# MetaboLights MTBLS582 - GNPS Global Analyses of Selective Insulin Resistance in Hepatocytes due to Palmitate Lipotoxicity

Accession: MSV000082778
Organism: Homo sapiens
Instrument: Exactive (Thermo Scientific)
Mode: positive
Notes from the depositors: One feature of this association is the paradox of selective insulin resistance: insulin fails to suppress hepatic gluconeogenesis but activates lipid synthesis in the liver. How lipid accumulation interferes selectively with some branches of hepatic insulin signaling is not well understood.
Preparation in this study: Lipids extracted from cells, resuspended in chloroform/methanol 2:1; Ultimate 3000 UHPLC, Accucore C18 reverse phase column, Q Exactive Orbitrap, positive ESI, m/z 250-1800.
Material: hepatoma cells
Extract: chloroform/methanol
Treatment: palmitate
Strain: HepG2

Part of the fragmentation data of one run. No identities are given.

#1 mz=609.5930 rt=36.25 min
[307.310, 28]; [308.294, 95]; [309.326, 28]; [310.310, 100]; [325.321, 29]
[327.336, 29]; [591.581, 11]

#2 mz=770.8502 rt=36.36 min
[90.977, 22]; [158.964, 33]; [226.951, 100]; [362.925, 11]

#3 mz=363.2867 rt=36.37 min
[90.977, 100]; [158.964, 45]; [226.951, 5]; [363.287, 34]

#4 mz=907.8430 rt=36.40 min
[307.311, 45]; [308.294, 100]; [325.321, 44]; [589.567, 31]

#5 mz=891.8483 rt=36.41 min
[307.311, 41]; [308.294, 100]; [309.326, 14]; [310.310, 30]; [325.321, 39]
[327.337, 14]; [589.566, 16]; [591.582, 11]

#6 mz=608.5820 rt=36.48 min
[89.060, 13]; [200.952, 100]; [307.311, 19]; [308.291, 86]; [309.298, 95]
[310.309, 16]; [311.313, 11]; [325.323, 24]; [326.324, 26]; [336.927, 12]

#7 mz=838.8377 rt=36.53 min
[90.977, 15]; [158.964, 23]; [226.951, 100]; [294.938, 6]; [362.926, 20]
[430.914, 7]

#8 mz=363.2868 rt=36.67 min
[90.977, 100]; [158.964, 43]; [226.951, 4]; [363.286, 35]

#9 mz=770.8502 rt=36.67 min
[90.977, 22]; [158.964, 31]; [226.951, 100]; [362.926, 11]

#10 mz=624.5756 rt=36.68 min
[90.977, 40]; [158.964, 43]; [216.923, 56]; [226.951, 79]; [307.310, 36]
[308.291, 100]; [309.298, 79]; [323.305, 39]; [325.289, 56]; [325.327, 34]

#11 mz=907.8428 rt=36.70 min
[307.310, 41]; [308.294, 100]; [325.321, 44]; [589.566, 31]

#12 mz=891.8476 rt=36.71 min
[307.311, 40]; [308.294, 100]; [309.327, 11]; [310.310, 29]; [325.321, 37]
[327.336, 12]; [589.568, 13]; [591.581, 11]

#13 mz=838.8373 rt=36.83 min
[90.977, 15]; [158.964, 24]; [226.951, 100]; [294.938, 6]; [362.926, 18]
[430.914, 8]

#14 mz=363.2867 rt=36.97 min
[90.977, 100]; [158.964, 43]; [226.952, 4]; [363.287, 32]

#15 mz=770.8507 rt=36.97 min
[90.977, 22]; [158.964, 37]; [226.951, 100]; [362.926, 9]

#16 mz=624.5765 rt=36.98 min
[90.977, 32]; [158.964, 44]; [216.923, 63]; [226.951, 71]; [307.311, 33]
[308.292, 100]; [309.298, 72]; [323.305, 30]; [324.291, 45]; [325.289, 47]

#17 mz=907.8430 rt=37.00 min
[307.311, 44]; [308.295, 100]; [325.321, 41]; [589.567, 32]

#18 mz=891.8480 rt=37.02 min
[307.311, 35]; [308.294, 100]; [309.328, 8]; [310.311, 32]; [325.321, 35]
[327.337, 11]; [589.567, 13]; [591.580, 9]

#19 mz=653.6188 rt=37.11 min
[92.104, 6]; [133.065, 11]; [163.075, 10]; [307.310, 36]; [308.294, 94]
[325.322, 38]; [335.342, 40]; [336.325, 100]; [353.353, 37]; [617.597, 25]

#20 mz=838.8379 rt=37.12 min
[90.977, 17]; [158.964, 26]; [226.951, 100]; [294.938, 7]; [362.925, 20]
[430.913, 7]

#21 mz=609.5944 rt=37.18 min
[307.310, 29]; [308.294, 100]; [309.326, 29]; [310.310, 100]; [325.321, 30]
[327.336, 25]; [591.582, 8]

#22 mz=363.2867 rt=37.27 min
[90.977, 100]; [158.964, 43]; [226.951, 5]; [363.286, 35]

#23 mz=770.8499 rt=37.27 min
[90.977, 24]; [158.964, 36]; [226.951, 100]; [294.940, 5]; [362.926, 12]

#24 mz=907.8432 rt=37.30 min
[307.310, 39]; [308.294, 100]; [325.321, 42]; [589.566, 31]

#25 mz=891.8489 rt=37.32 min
[307.311, 35]; [308.294, 100]; [309.327, 10]; [310.310, 29]; [325.321, 37]
[327.336, 11]; [589.564, 16]; [591.584, 9]

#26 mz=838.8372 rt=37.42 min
[90.977, 18]; [158.964, 27]; [226.951, 100]; [294.939, 4]; [362.926, 22]
[430.914, 7]

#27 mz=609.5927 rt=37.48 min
[307.310, 27]; [308.294, 100]; [309.326, 30]; [310.310, 96]; [325.321, 27]
[327.336, 28]; [591.581, 10]

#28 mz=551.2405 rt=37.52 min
[95.086, 1]; [282.280, 5]; [295.311, 1]; [296.295, 5]; [299.305, 1]
[310.310, 1]; [357.146, 4]; [392.700, 1]; [461.530, 1]; [551.240, 100]

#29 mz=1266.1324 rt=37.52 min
[117.070, 5]; [131.085, 18]; [145.100, 5]; [226.951, 5]; [355.297, 8]
[384.326, 100]; [401.353, 68]; [536.167, 4]; [665.595, 21]; [943.184, 4]

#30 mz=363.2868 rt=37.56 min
[90.977, 100]; [158.964, 45]; [226.952, 4]; [363.287, 33]

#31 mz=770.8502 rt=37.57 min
[90.977, 23]; [158.964, 34]; [226.951, 100]; [362.926, 12]

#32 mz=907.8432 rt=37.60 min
[307.311, 42]; [308.295, 100]; [325.321, 42]; [589.566, 32]

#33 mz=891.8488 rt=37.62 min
[307.310, 41]; [308.294, 100]; [309.327, 11]; [310.310, 32]; [325.320, 37]
[327.337, 12]; [589.567, 11]; [591.581, 7]

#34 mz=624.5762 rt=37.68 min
[90.977, 39]; [158.964, 35]; [216.923, 61]; [226.951, 69]; [307.311, 34]
[308.292, 100]; [309.297, 66]; [323.304, 27]; [324.290, 33]; [325.290, 45]

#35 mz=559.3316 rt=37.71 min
[90.977, 12]; [158.964, 9]; [217.018, 100]; [218.920, 8]; [226.951, 10]
[365.302, 32]; [542.411, 18]

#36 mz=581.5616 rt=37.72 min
[281.295, 33]; [282.279, 100]; [299.305, 27]; [307.310, 32]; [308.294, 100]
[325.321, 32]; [563.552, 10]

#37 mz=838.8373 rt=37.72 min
[90.977, 15]; [158.964, 27]; [226.951, 100]; [294.938, 5]; [362.926, 21]
[430.911, 7]

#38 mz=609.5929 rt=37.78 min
[307.310, 26]; [308.294, 98]; [309.326, 29]; [310.310, 100]; [325.321, 26]
[327.336, 28]; [591.581, 11]

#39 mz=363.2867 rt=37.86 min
[90.977, 100]; [158.964, 41]; [226.951, 5]; [363.287, 31]

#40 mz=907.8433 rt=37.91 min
[307.310, 45]; [308.294, 100]; [325.321, 46]; [589.566, 33]

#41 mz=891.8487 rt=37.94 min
[307.311, 43]; [308.295, 100]; [309.328, 12]; [310.310, 34]; [325.321, 38]
[327.336, 11]; [589.567, 14]; [591.582, 9]

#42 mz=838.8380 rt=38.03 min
[90.977, 17]; [158.964, 27]; [226.951, 100]; [294.938, 5]; [362.926, 23]
[430.914, 7]

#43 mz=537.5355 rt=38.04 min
[129.987, 8]; [281.295, 25]; [282.279, 100]; [299.305, 17]

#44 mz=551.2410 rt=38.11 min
[81.071, 1]; [85.102, 1]; [102.996, 1]; [144.097, 1]; [238.286, 1]
[282.280, 6]; [296.295, 2]; [357.147, 5]; [551.240, 100]

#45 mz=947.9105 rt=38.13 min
[92.111, 12]; [100.112, 54]; [117.140, 5]; [226.951, 5]; [364.357, 18]
[366.372, 9]; [381.383, 100]; [383.399, 37]; [645.627, 48]; [647.645, 46]

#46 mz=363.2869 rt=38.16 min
[90.977, 100]; [158.964, 44]; [226.951, 5]; [363.286, 32]

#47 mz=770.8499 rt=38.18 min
[90.977, 23]; [158.964, 38]; [226.951, 100]; [362.926, 15]

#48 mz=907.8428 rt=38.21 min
[307.310, 42]; [308.294, 100]; [325.321, 41]; [589.566, 32]

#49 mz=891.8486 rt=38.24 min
[307.310, 39]; [308.294, 100]; [309.326, 7]; [310.310, 31]; [325.320, 36]
[327.335, 12]; [589.565, 13]; [591.583, 10]

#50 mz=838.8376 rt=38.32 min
[90.977, 18]; [158.964, 27]; [226.951, 100]; [294.938, 8]; [362.926, 22]
[430.915, 7]

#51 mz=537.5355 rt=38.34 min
[129.988, 8]; [281.295, 24]; [282.279, 100]; [299.306, 17]

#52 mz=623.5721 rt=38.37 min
[306.278, 19]; [307.311, 27]; [308.294, 100]; [323.305, 40]; [324.289, 75]
[324.324, 5]; [325.321, 30]; [341.315, 20]; [587.546, 7]; [605.560, 19]

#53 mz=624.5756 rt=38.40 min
[90.977, 38]; [158.964, 42]; [216.923, 58]; [226.951, 66]; [307.311, 32]
[308.292, 100]; [309.298, 66]; [324.290, 41]; [325.289, 43]; [325.326, 35]

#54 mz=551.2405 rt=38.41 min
[81.900, 1]; [100.891, 1]; [160.838, 1]; [268.262, 1]; [282.279, 6]
[296.294, 5]; [310.311, 1]; [357.146, 5]; [435.230, 1]; [551.240, 100]

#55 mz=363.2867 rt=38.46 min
[90.977, 100]; [158.964, 45]; [226.951, 4]; [363.286, 35]

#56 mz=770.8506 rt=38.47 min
[90.977, 21]; [158.964, 35]; [226.951, 100]; [362.926, 10]

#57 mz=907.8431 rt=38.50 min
[307.311, 43]; [308.294, 100]; [325.321, 43]; [589.566, 30]

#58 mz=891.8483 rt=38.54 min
[307.311, 39]; [308.294, 100]; [309.326, 12]; [310.310, 39]; [325.321, 45]
[327.337, 15]; [589.565, 14]; [591.585, 10]

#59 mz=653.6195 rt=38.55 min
[107.049, 10]; [133.065, 5]; [163.075, 15]; [307.312, 33]; [308.294, 100]
[325.321, 35]; [335.341, 33]; [336.326, 94]; [353.353, 38]; [617.596, 32]

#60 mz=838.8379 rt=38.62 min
[90.977, 19]; [158.964, 31]; [226.951, 100]; [294.939, 5]; [362.926, 18]
[430.915, 7]

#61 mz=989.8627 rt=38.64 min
[111.908, 2]; [616.217, 2]; [689.592, 31]; [705.591, 41]; [989.859, 100]

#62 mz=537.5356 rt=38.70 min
[129.988, 6]; [281.295, 20]; [282.279, 100]; [299.305, 17]

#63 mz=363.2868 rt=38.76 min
[90.977, 100]; [158.964, 45]; [226.951, 5]; [363.286, 32]

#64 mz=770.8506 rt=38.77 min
[90.977, 24]; [158.964, 35]; [226.951, 100]; [294.938, 4]; [362.926, 10]

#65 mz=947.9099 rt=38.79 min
[92.111, 7]; [100.113, 55]; [117.138, 8]; [226.951, 8]; [336.931, 5]
[364.356, 23]; [381.384, 100]; [383.399, 51]; [645.627, 55]; [647.646, 45]

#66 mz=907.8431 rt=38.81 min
[226.951, 4]; [307.310, 44]; [308.294, 100]; [325.321, 43]; [589.566, 29]

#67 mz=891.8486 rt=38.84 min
[307.311, 33]; [308.294, 100]; [309.326, 10]; [310.310, 30]; [325.321, 38]
[327.336, 10]; [589.565, 15]; [591.582, 10]

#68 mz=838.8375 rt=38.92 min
[90.977, 16]; [158.964, 26]; [226.951, 100]; [294.939, 8]; [362.925, 23]
[430.915, 8]

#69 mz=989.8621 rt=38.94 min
[84.078, 2]; [90.977, 3]; [194.881, 2]; [529.707, 2]; [642.944, 3]
[689.594, 45]; [705.590, 38]; [989.856, 100]

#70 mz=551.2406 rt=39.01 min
[98.003, 1]; [212.002, 1]; [282.280, 1]; [551.239, 100]

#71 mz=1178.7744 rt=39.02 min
[90.977, 20]; [158.964, 22]; [226.951, 100]; [294.938, 9]; [362.926, 42]
[430.913, 40]; [498.902, 9]; [566.889, 6]; [634.872, 4]

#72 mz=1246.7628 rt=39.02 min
[90.977, 23]; [158.964, 24]; [226.951, 100]; [294.938, 5]; [362.926, 34]
[430.913, 42]; [498.903, 11]; [566.890, 9]; [634.875, 5]

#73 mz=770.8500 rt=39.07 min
[90.977, 22]; [158.964, 34]; [226.951, 100]; [362.925, 12]

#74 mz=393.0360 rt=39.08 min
[149.023, 11]; [150.027, 7]; [217.018, 100]; [324.937, 7]; [393.036, 18]

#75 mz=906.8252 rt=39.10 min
[90.977, 22]; [158.964, 34]; [226.951, 100]; [294.938, 6]; [362.926, 28]
[430.915, 12]

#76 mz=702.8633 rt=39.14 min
[90.977, 28]; [105.070, 4]; [158.964, 41]; [226.951, 100]; [362.926, 6]
[384.325, 9]; [385.328, 14]; [402.357, 5]

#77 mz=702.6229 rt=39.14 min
[90.977, 29]; [105.070, 4]; [158.964, 36]; [226.951, 100]; [362.929, 7]
[384.326, 12]; [385.329, 16]; [402.354, 7]

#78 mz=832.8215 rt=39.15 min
[90.977, 16]; [158.964, 4]; [220.934, 25]; [226.951, 4]; [288.922, 100]
[356.909, 4]; [424.895, 9]

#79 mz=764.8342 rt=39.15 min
[90.977, 18]; [220.934, 34]; [226.951, 4]; [288.922, 100]; [356.907, 4]

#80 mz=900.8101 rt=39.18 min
[90.977, 6]; [220.934, 17]; [226.951, 7]; [288.922, 100]; [356.908, 5]
[424.895, 18]

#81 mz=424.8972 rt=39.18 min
[90.977, 100]; [220.935, 83]; [288.922, 12]

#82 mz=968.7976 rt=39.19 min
[90.977, 16]; [158.964, 6]; [206.985, 5]; [220.935, 20]; [226.952, 5]
[288.922, 100]; [356.910, 7]; [418.878, 4]; [424.897, 22]; [540.807, 4]

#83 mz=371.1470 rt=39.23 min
[116.968, 48]; [184.856, 6]; [195.036, 100]; [268.949, 9]; [310.996, 8]
[329.007, 4]; [371.146, 36]

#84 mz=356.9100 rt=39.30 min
[89.060, 5]; [90.977, 100]; [110.060, 11]; [151.063, 28]; [178.097, 10]
[220.934, 75]; [288.922, 10]

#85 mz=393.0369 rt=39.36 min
[149.023, 21]; [150.027, 13]; [151.028, 5]; [217.018, 100]; [324.938, 7]
[393.036, 21]

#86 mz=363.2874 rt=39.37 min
[90.977, 100]; [92.111, 9]; [158.964, 43]; [164.920, 53]; [244.902, 8]
[294.877, 19]; [314.797, 4]; [363.287, 57]

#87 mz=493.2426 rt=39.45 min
[90.977, 69]; [114.894, 5]; [163.075, 11]; [220.934, 100]; [288.922, 84]
[356.848, 6]; [399.103, 5]

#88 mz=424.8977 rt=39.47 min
[90.977, 100]; [220.934, 91]; [288.922, 22]

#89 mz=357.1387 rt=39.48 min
[90.977, 100]; [110.060, 16]; [151.063, 39]; [178.097, 7]; [220.935, 70]
[357.138, 5]

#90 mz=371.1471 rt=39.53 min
[89.060, 6]; [116.968, 49]; [195.036, 100]; [268.950, 9]; [310.996, 7]
[329.007, 4]; [371.145, 28]

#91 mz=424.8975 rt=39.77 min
[90.977, 93]; [220.934, 100]; [288.921, 20]; [384.287, 4]

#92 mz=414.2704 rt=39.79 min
[80.948, 10]; [89.060, 7]; [90.977, 11]; [220.935, 8]; [301.141, 26]
[302.143, 15]; [328.404, 8]; [383.853, 7]; [414.269, 100]

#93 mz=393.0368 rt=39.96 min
[149.023, 49]; [150.027, 26]; [151.028, 10]; [217.018, 100]; [324.935, 6]
[393.035, 16]

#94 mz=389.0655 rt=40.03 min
[89.060, 10]; [116.968, 100]; [133.086, 9]; [152.989, 4]; [195.036, 81]

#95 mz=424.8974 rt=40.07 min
[90.977, 98]; [107.094, 4]; [141.815, 5]; [220.934, 100]; [232.836, 5]
[242.036, 5]; [288.921, 29]; [317.959, 5]

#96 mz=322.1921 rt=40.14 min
[136.075, 46]; [150.092, 4]; [160.112, 100]; [199.169, 17]; [322.190, 38]

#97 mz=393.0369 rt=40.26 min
[149.023, 68]; [150.027, 35]; [151.028, 14]; [217.018, 100]; [324.935, 5]
[393.036, 25]

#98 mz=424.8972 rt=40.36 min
[89.060, 5]; [90.977, 100]; [92.105, 4]; [133.086, 5]; [220.934, 80]
[288.922, 27]; [301.374, 5]

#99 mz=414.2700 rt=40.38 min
[80.948, 36]; [89.060, 15]; [90.977, 45]; [120.024, 7]; [189.016, 11]
[205.130, 7]; [220.934, 30]; [236.161, 7]; [302.144, 30]; [414.268, 100]

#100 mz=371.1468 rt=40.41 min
[89.060, 23]; [116.968, 52]; [133.086, 11]; [184.856, 6]; [195.036, 100]
[268.949, 6]; [371.146, 88]

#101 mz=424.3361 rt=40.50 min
[89.060, 31]; [90.977, 100]; [220.934, 93]; [288.921, 23]; [351.280, 6]
[368.331, 7]; [390.056, 9]

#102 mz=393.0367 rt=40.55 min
[89.060, 8]; [149.023, 49]; [150.027, 40]; [151.028, 9]; [199.169, 4]
[217.018, 100]; [324.936, 7]; [393.036, 26]

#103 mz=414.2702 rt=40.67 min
[80.948, 13]; [89.060, 9]; [90.977, 12]; [165.091, 7]; [189.016, 8]
[220.934, 18]; [302.144, 33]; [374.692, 8]; [382.197, 6]; [414.268, 100]

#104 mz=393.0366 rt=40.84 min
[89.060, 10]; [149.023, 71]; [150.027, 47]; [151.028, 9]; [217.018, 100]
[324.937, 8]; [393.035, 21]

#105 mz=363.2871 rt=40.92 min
[90.977, 100]; [92.111, 7]; [100.964, 5]; [158.964, 44]; [164.921, 55]
[226.891, 6]; [294.878, 25]; [305.824, 6]; [332.886, 7]; [363.288, 59]

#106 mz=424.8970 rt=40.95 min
[89.060, 6]; [90.977, 97]; [92.105, 8]; [158.964, 5]; [220.934, 100]
[288.923, 29]; [358.203, 5]

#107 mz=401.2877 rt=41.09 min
[89.060, 20]; [133.086, 17]; [162.840, 4]; [401.286, 100]

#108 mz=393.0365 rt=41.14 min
[89.060, 8]; [149.023, 67]; [150.027, 51]; [151.029, 15]; [217.018, 100]
[393.035, 17]

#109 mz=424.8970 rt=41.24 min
[89.060, 7]; [90.977, 100]; [173.047, 5]; [184.160, 4]; [220.934, 89]
[288.921, 19]

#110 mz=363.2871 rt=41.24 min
[90.977, 100]; [92.105, 7]; [158.964, 48]; [164.920, 38]; [294.879, 8]
[363.287, 57]

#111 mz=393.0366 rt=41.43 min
[89.060, 9]; [149.023, 66]; [150.027, 37]; [151.028, 12]; [217.018, 100]
[393.036, 24]

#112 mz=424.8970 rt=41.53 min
[89.060, 19]; [90.977, 100]; [133.086, 6]; [142.897, 4]; [220.934, 96]
[288.921, 22]

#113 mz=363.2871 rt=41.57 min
[89.060, 10]; [90.977, 100]; [123.090, 6]; [138.952, 5]; [158.964, 54]
[164.921, 39]; [196.052, 6]; [226.950, 7]; [243.246, 6]; [363.286, 71]

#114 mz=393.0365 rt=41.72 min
[89.060, 11]; [133.086, 5]; [149.023, 71]; [150.027, 41]; [151.028, 15]
[217.018, 100]; [324.938, 7]; [393.037, 19]

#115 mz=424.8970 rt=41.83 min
[89.060, 31]; [90.977, 95]; [133.086, 8]; [201.882, 5]; [220.934, 100]
[288.922, 19]

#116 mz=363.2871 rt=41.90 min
[89.060, 10]; [90.977, 100]; [119.110, 4]; [147.080, 5]; [158.964, 39]
[164.920, 39]; [244.901, 6]; [294.876, 8]; [363.289, 45]

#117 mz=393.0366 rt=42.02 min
[89.060, 4]; [149.023, 75]; [150.027, 56]; [151.028, 12]; [168.037, 4]
[217.018, 100]; [324.939, 9]; [393.037, 21]

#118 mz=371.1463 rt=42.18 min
[89.060, 30]; [116.968, 28]; [133.086, 9]; [165.078, 6]; [195.036, 59]
[268.263, 6]; [282.280, 5]; [357.411, 4]; [366.903, 4]; [371.146, 100]
